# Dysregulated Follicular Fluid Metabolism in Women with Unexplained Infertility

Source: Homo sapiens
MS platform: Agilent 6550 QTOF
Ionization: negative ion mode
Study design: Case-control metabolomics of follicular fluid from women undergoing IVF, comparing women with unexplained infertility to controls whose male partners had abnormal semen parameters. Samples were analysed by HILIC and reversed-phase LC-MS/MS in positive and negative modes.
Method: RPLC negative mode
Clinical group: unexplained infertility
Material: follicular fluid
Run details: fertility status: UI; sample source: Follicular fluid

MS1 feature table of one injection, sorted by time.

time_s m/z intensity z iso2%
200 282.9960 7.1e2 - -
200 619.2454 6.5e2 - -
200 316.9926 6.0e2 - -
200 250.9956 3.8e2 - -
200 678.1763 3.6e2 - -
200 550.0087 3.2e2 - -
202 345.0651 2.6e3 - -
202 492.0522 1.4e3 - -
202 445.9944 1.0e3 - -
202 132.8641 9.7e2 - -
202 413.0453 9.3e2 - -
202 496.0056 6.7e2 - -
202 415.0980 5.9e2 - -
202 508.0217 5.0e2 - -
202 132.9873 4.6e2 - -
202 510.0049 4.5e2 - -
202 902.3810 3.5e2 - -
202 785.1196 3.0e2 - -
205 562.2584 3.4e3 1 -
205 753.2121 6.9e2 - -
205 236.9742 6.7e2 - -
205 662.2018 5.4e2 - -
205 695.2074 5.3e2 - -
205 495.0147 5.0e2 - -
205 444.9924 4.4e2 - -
205 791.1704 4.0e2 - -
209 483.9810 2.3e3 - -
209 427.0252 2.2e3 - -
209 490.0869 1.5e3 - -
209 823.0970 9.8e2 1 -
209 879.3944 9.4e2 1 -
209 266.9858 8.2e2 - -
209 831.1136 7.9e2 - -
209 258.8149 7.6e2 - -
209 226.9899 6.1e2 - -
209 212.9898 5.7e2 - -
209 833.1120 5.0e2 - -
209 328.9892 4.8e2 - -
209 184.9458 4.0e2 - -
209 234.9264 3.8e2 - -
209 817.0827 3.7e2 - -
209 193.0825 3.6e2 - -
209 776.1816 3.5e2 - -
209 504.0394 3.4e2 - -
209 959.3359 3.2e2 - -
210 485.9790 2.3e3 1 -
210 448.0055 1.1e3 - -
210 159.8548 9.3e2 - -
210 209.8264 6.5e2 - -
210 162.9991 6.1e2 - -
210 196.9812 5.8e2 - -
210 152.9743 5.2e2 - -
210 456.0435 5.1e2 - -
210 260.9749 4.2e2 - -
210 759.1971 3.7e2 - -
210 826.1005 3.6e2 - -
212 749.1664 1.4e3 1 101
212 694.2067 1.0e3 - -
212 518.0500 8.5e2 - -
212 154.9421 6.6e2 - -
212 901.3764 6.0e2 - -
212 373.0032 5.5e2 - -
212 179.0867 5.1e2 - -
212 493.0033 4.1e2 - -
215 396.0662 9.0e2 - -
215 178.9741 6.0e2 - -
215 232.9818 5.9e2 - -
215 468.0063 4.6e2 - -
215 238.9867 4.0e2 - -
215 165.8331 3.9e2 - -
218 773.1563 2.3e3 - -
218 186.8689 1.0e3 - -
218 450.0052 9.8e2 - -
218 766.1442 8.9e2 - -
218 228.9869 8.5e2 - -
218 322.9887 6.6e2 - -
218 258.9953 6.6e2 - -
218 198.9943 5.1e2 - -
220 769.1391 8.5e2 - -
220 502.0814 8.0e2 - -
220 753.1975 7.6e2 - -
220 261.8083 6.6e2 - -
220 458.0400 6.4e2 - -
220 165.8369 4.1e2 - -
220 809.1203 3.3e2 - -
222 429.0226 1.3e3 - -
222 177.8396 1.1e3 - -
222 326.9868 7.7e2 - -
222 789.1340 7.3e2 - -
222 168.9872 6.0e2 - -
226 392.0542 1.4e3 - -
226 772.1603 1.0e3 - -
226 185.8704 1.0e3 - -
226 378.0857 9.8e2 - -
226 265.8423 8.1e2 - -
226 142.9888 8.0e2 - -
226 276.9840 6.7e2 - -
226 209.8294 6.3e2 - -
226 188.9920 5.1e2 - -
229 765.1408 2.7e3 - -
229 767.1388 2.2e3 1 30
229 258.8134 8.2e2 - -
229 240.9876 7.4e2 - -
229 187.8677 6.4e2 - -
230 437.0595 1.2e3 - -
230 280.9829 9.7e2 - -
230 783.1114 5.3e2 - -
231 710.1834 1.3e3 1 -
231 442.0693 1.2e3 - -
231 229.0216 1.0e3 - -
231 774.1588 8.6e2 - -
231 727.1549 6.9e2 - -
231 850.1915 6.5e2 - -
231 250.9890 6.4e2 - -
231 781.1135 5.1e2 - -
232 716.2002 2.0e3 1 -
232 731.1680 9.0e2 - -
232 789.1821 8.1e2 - -
232 286.9854 8.0e2 - -
232 413.1140 5.8e2 - -
234 438.0507 1.9e3 - -
238 274.9883 9.7e2 - -
240 536.9756 1.6e3 - -
240 415.1005 1.1e3 - -
240 258.9924 1.0e3 - -
240 244.9791 9.7e2 - -
240 354.0975 9.6e2 - -
240 320.1348 9.3e2 - -
240 755.1664 7.6e2 - -
241 723.1559 5.1e3 1 45
241 950.3957 4.4e3 1 -
241 385.1158 1.9e3 - -
241 596.1690 1.4e3 - -
241 758.1247 1.2e3 - -
241 356.9832 1.0e3 - -
241 442.9898 1.0e3 - -
241 538.9732 9.2e2 - -
241 210.9952 9.1e2 - -
241 731.2295 8.4e2 - -
241 324.9899 8.2e2 - -
241 723.2312 7.2e2 - -
242 134.0209 4.5e3 - -
242 412.1114 2.5e3 - -
242 136.0367 2.1e3 - -
242 137.0209 1.3e3 - -
242 206.1133 1.3e3 - -
242 170.9841 1.2e3 - -
242 304.9821 1.2e3 - -
242 270.9759 9.6e2 - -
242 214.9917 7.8e2 - -
243 709.1813 4.0e3 - -
243 416.0494 3.2e3 1 -
243 257.0522 3.1e3 - -
243 490.0854 2.2e3 - -
243 177.0752 2.1e3 - -
243 148.0359 1.9e3 - -
243 264.9865 1.4e3 - -
243 109.0024 1.1e3 - -
243 284.9925 9.9e2 - -
244 414.0988 5.4e3 - -
244 708.1862 3.4e3 - -
244 480.9602 2.2e3 - -
244 352.1012 2.0e3 - -
244 107.9945 2.0e3 - -
244 446.0812 1.7e3 - -
244 286.9883 1.3e3 - -
244 452.0980 9.0e2 - -
244 338.1069 8.0e2 - -
246 440.9909 1.5e3 - -
246 178.9880 1.2e3 - -
246 753.2073 1.2e3 - -
246 268.9791 8.9e2 - -
246 252.9874 8.9e2 - -
249 773.2104 2.2e3 1 -
249 266.9822 1.4e3 - -
249 775.1805 1.3e3 - -
249 420.0797 1.2e3 - -
249 276.9873 9.8e2 - -
249 294.9902 9.1e2 - -
252 441.9970 1.8e3 - -
252 729.1714 1.4e3 - -
252 220.9817 1.2e3 - -
252 440.0718 1.0e3 - -
252 324.9844 9.4e2 - -
252 768.1419 8.0e2 - -
252 316.9838 7.7e2 - -
254 691.2055 4.8e3 1 57
254 771.1584 3.3e3 1 -
254 410.0469 3.0e3 - -
254 412.0445 2.9e3 - -
254 390.0566 2.8e3 - -
254 749.1659 1.4e3 - -
254 262.9884 1.1e3 - -
254 678.3309 1.1e3 - -
254 492.0531 1.0e3 - -
254 246.9936 9.8e2 - -
254 823.0972 9.4e2 - -
254 825.0958 9.3e2 - -
254 390.9919 8.7e2 - -
254 186.9967 8.7e2 - -
254 774.1609 8.2e2 - -
254 142.9896 8.0e2 - -
254 354.9862 7.5e2 - -
254 396.0663 6.7e2 - -
254 518.0508 6.6e2 - -
254 431.0043 6.5e2 - -
254 378.9963 6.3e2 - -
257 483.9821 2.3e3 - -
257 485.9795 2.2e3 - -
257 751.1631 1.1e3 - -
257 320.9885 9.9e2 - -
257 789.1277 8.8e2 - -
257 445.9936 8.6e2 - -
257 829.1140 8.0e2 - -
257 346.9847 7.9e2 - -
257 545.9365 7.2e2 - -
257 468.0066 4.7e2 - -
257 253.1379 4.5e2 - -
257 568.0326 4.5e2 - -
257 471.0019 4.4e2 - -
261 489.9986 2.3e3 1 83
261 549.9545 1.1e3 - -
261 787.1276 1.1e3 - -
261 543.9374 1.0e3 - -
261 541.9397 1.0e3 - -
261 234.9948 8.4e2 - -
261 547.9535 7.4e2 - -
261 152.9756 4.8e2 - -
263 217.8448 1.4e3 - -
263 256.8164 1.2e3 - -
263 362.9816 8.3e2 - -
263 261.8087 8.2e2 - -
263 238.9901 6.1e2 - -
263 168.9872 6.0e2 - -
263 413.0441 6.0e2 - -
263 679.3345 4.8e2 - -
266 208.1056 1.3e3 - -
266 191.1033 1.2e3 - -
266 284.9907 8.9e2 - -
266 231.0001 8.6e2 - -
266 370.9926 7.2e2 - -
266 510.0190 4.7e2 - -
267 185.1137 1.7e3 - -
267 202.9885 9.5e2 - -
267 172.9529 8.4e2 - -
267 135.8891 8.2e2 - -
267 117.9247 7.6e2 - -
267 152.8805 7.2e2 - -
267 208.9302 7.2e2 - -
267 339.1304 6.2e2 - -
267 486.9847 5.9e2 - -
267 224.8416 5.5e2 - -
267 470.0045 4.8e2 - -
267 270.9045 4.8e2 - -
269 172.9219 9.2e2 - -
269 154.9445 7.8e2 - -
269 341.1414 5.4e2 - -
269 148.9466 4.9e2 - -
269 208.8406 4.4e2 - -
269 195.0011 4.2e2 - -
269 458.9919 3.6e2 - -
269 492.9948 3.4e2 - -
271 193.0819 1.4e3 - -
271 278.9832 9.3e2 - -
271 396.9906 9.2e2 - -
271 159.8537 8.6e2 - -
271 399.0002 7.8e2 - -
271 220.0106 7.2e2 - -
271 110.9021 5.6e2 - -
271 233.0004 5.5e2 - -
271 424.9912 4.9e2 - -
274 132.8649 1.4e3 - -
274 326.9847 1.1e3 - -
274 253.8215 8.7e2 - -
274 400.9978 7.6e2 - -
274 234.9278 7.2e2 - -
274 179.0650 6.5e2 - -
274 366.9928 5.6e2 - -
274 346.8843 5.4e2 - -
274 222.1090 5.0e2 - -
274 127.0000 4.6e2 - -
274 171.0147 4.2e2 - -
274 449.0053 4.2e2 - -
274 202.7919 3.6e2 - -
276 176.0227 3.4e3 - -
276 356.1563 2.8e3 - -
276 286.9849 1.1e3 - -
276 352.9931 8.4e2 - -
276 330.9129 8.0e2 - -
276 209.8281 7.9e2 - -
276 435.0383 7.2e2 - -
276 200.9176 6.8e2 - -
276 238.9925 6.5e2 - -
276 464.9998 4.9e2 - -
276 215.8662 3.8e2 - -
277 116.9246 4.7e3 - -
277 174.8343 3.2e3 - -
277 198.9495 2.6e3 - -
277 330.1407 2.4e3 1 -
277 361.1113 1.7e3 1 -
277 300.9860 1.1e3 - -
277 310.9869 8.1e2 - -
277 376.9869 7.9e2 - -
277 364.9935 7.8e2 - -
277 196.9832 6.4e2 - -
277 269.1343 6.1e2 - -
277 355.1616 4.4e2 - -
278 178.0193 1.2e3 - -
278 276.9852 9.3e2 - -
278 221.1134 8.9e2 - -
278 121.0252 5.7e2 - -
278 103.9165 5.0e2 - -
278 234.9782 4.4e2 - -
279 148.8592 4.6e3 - -
279 196.8062 3.0e3 - -
279 159.8488 1.0e3 - -
279 384.9908 7.9e2 - -
279 384.1091 7.7e2 - -
279 266.7986 6.0e2 - -
279 260.8109 4.6e2 - -
279 467.0079 4.4e2 - -
279 165.0142 4.2e2 - -
279 114.9297 3.7e2 - -
280 283.2579 1.2e3 - -
280 268.9871 1.1e3 - -
280 226.9897 8.8e2 - -
280 258.9919 8.7e2 - -
280 362.9883 7.3e2 - -
280 207.0012 7.2e2 - -
280 207.0976 7.2e2 - -
280 366.9984 6.9e2 - -
280 357.1567 5.5e2 - -
280 448.9990 5.4e2 - -
280 204.8220 4.5e2 - -
280 126.8999 3.3e2 - -
282 407.1989 4.3e3 1 -
282 140.9129 7.8e2 - -
282 212.9923 6.5e2 - -
282 309.1588 5.5e2 - -
282 208.8990 4.7e2 - -
282 112.9035 4.6e2 - -
285 398.1740 4.8e3 - -
285 150.8828 9.9e2 - -
285 236.9915 9.8e2 - -
285 278.9803 9.5e2 - -
285 354.9928 9.4e2 - -
285 372.1070 9.0e2 - -
285 336.9865 8.7e2 - -
285 176.9929 8.7e2 - -
285 333.1651 3.7e2 - -
287 166.8298 2.9e3 - -
287 340.9979 9.6e2 - -
287 244.9832 8.7e2 - -
287 299.8220 8.6e2 - -
287 184.9465 7.7e2 - -
287 182.9505 7.6e2 - -
287 200.9146 7.3e2 - -
287 427.1911 7.1e2 - -
287 210.8942 6.2e2 - -
287 411.2316 5.6e2 - -
287 202.7986 5.2e2 - -
287 424.9817 4.8e2 - -
287 370.1201 4.6e2 - -
288 259.8102 4.1e3 - -
288 298.9845 1.2e3 - -
288 326.9863 1.1e3 - -
288 229.8722 9.6e2 - -
288 253.8207 9.2e2 - -
288 194.9010 8.9e2 - -
288 382.9844 8.3e2 - -
288 218.9259 7.8e2 - -
288 129.8852 6.8e2 - -
288 328.9914 6.5e2 - -
288 220.9219 5.9e2 - -
288 369.0290 5.7e2 - -
288 151.8694 4.2e2 - -
289 154.8939 5.2e3 - -
289 405.0076 9.2e2 - -
289 444.2163 8.9e2 - -
289 418.9910 8.3e2 - -
289 256.9794 7.9e2 - -
289 251.0870 7.8e2 - -
289 131.8861 7.6e2 - -
289 136.8599 6.6e2 - -
289 465.0034 5.3e2 - -
289 212.9957 5.2e2 - -
289 254.9351 5.1e2 - -
289 208.9987 4.7e2 - -
289 478.9853 4.5e2 - -
289 340.1627 4.1e2 - -
289 150.9782 3.9e2 - -
290 172.8363 3.2e3 - -
290 150.8567 1.0e3 - -
290 302.9867 1.0e3 - -
290 156.9514 8.5e2 - -
290 312.9869 8.0e2 - -
290 228.1552 8.0e2 - -
290 267.8413 7.9e2 - -
290 332.9970 7.1e2 - -
290 266.7950 6.2e2 - -
